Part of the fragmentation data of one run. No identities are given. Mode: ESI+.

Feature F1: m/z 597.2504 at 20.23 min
319.1293 = 106, 320.1115 = 65, 348.1112 = 140, 351.1500 = 434, 362.1288 = 388
394.1511 = 135, 395.1547 = 63, 594.4113 = 89, 595.3970 = 66, 597.2478 = 999

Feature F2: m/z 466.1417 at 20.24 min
279.0886 = 86, 295.1195 = 476, 307.0924 = 123, 308.0851 = 92, 325.0921 = 81
335.0809 = 143, 338.1273 = 999, 339.1196 = 188, 378.0863 = 956, 379.1003 = 128

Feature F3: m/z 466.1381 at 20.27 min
295.1251 = 513, 296.1134 = 110, 307.0891 = 124, 335.0800 = 144, 338.1272 = 999
339.1027 = 190, 378.0847 = 626, 379.0889 = 143, 424.1362 = 146, 466.1399 = 250

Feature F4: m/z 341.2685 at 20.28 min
99.0223 = 335, 105.0764 = 999, 107.0575 = 647, 133.0836 = 279, 295.2056 = 273
296.2916 = 458, 297.2957 = 340, 305.2296 = 318, 339.1078 = 670, 339.2363 = 268

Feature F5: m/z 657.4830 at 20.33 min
117.0879 = 374, 333.2026 = 390, 347.2457 = 671, 445.2992 = 999, 557.4099 = 386
615.4373 = 590, 639.4271 = 474, 640.4205 = 386, 655.2875 = 563, 655.4651 = 509

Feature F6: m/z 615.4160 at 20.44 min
293.2142 = 15, 351.1507 = 23, 355.2553 = 14, 385.3388 = 14, 404.1399 = 12
542.2845 = 12, 597.2146 = 14, 612.4163 = 21, 613.1998 = 16, 615.4118 = 999

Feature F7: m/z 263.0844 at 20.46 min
105.0804 = 37, 113.0384 = 102, 114.0377 = 92, 116.0545 = 46, 140.0478 = 999
141.0533 = 89, 167.0599 = 222, 185.0768 = 48, 263.0814 = 457

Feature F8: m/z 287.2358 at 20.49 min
92.0475 = 832, 95.0791 = 676, 105.0661 = 666, 106.0687 = 871, 129.0668 = 617
133.1011 = 480, 135.1198 = 470, 183.0853 = 529, 269.1995 = 617, 270.2296 = 999

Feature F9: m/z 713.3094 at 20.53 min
348.1151 = 101, 349.1104 = 45, 350.1137 = 42, 360.1917 = 37, 370.0934 = 62
401.1339 = 49, 467.2012 = 43, 597.2268 = 45, 711.4081 = 72, 713.3032 = 999

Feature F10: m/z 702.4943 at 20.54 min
283.2331 = 128, 301.2496 = 110, 351.1465 = 113, 354.3009 = 100, 364.1110 = 90
394.1578 = 101, 617.4215 = 110, 687.4891 = 86, 699.4488 = 102, 702.4987 = 999

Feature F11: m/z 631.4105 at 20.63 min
349.1095 = 25, 467.2180 = 38, 579.4473 = 53, 593.4199 = 31, 597.4697 = 64
598.4683 = 34, 615.4579 = 51, 616.4696 = 26, 629.3781 = 36, 631.4056 = 999

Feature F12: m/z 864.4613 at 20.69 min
424.2408 = 880, 451.2416 = 683, 459.3145 = 644, 467.2102 = 710, 471.2910 = 999
505.3444 = 631, 509.2903 = 657, 638.2698 = 802, 674.1284 = 683, 724.3743 = 841

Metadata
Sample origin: Streptomyces fradiae
MS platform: micrOTOF-Q II
Sample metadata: medium: A1 liquid medium; extract: ethyl acetate; material: bacterial culture extract; insecticidal activity class: A; method: C18 reverse phase, ESI positive, micrOTOF-Q II
Study: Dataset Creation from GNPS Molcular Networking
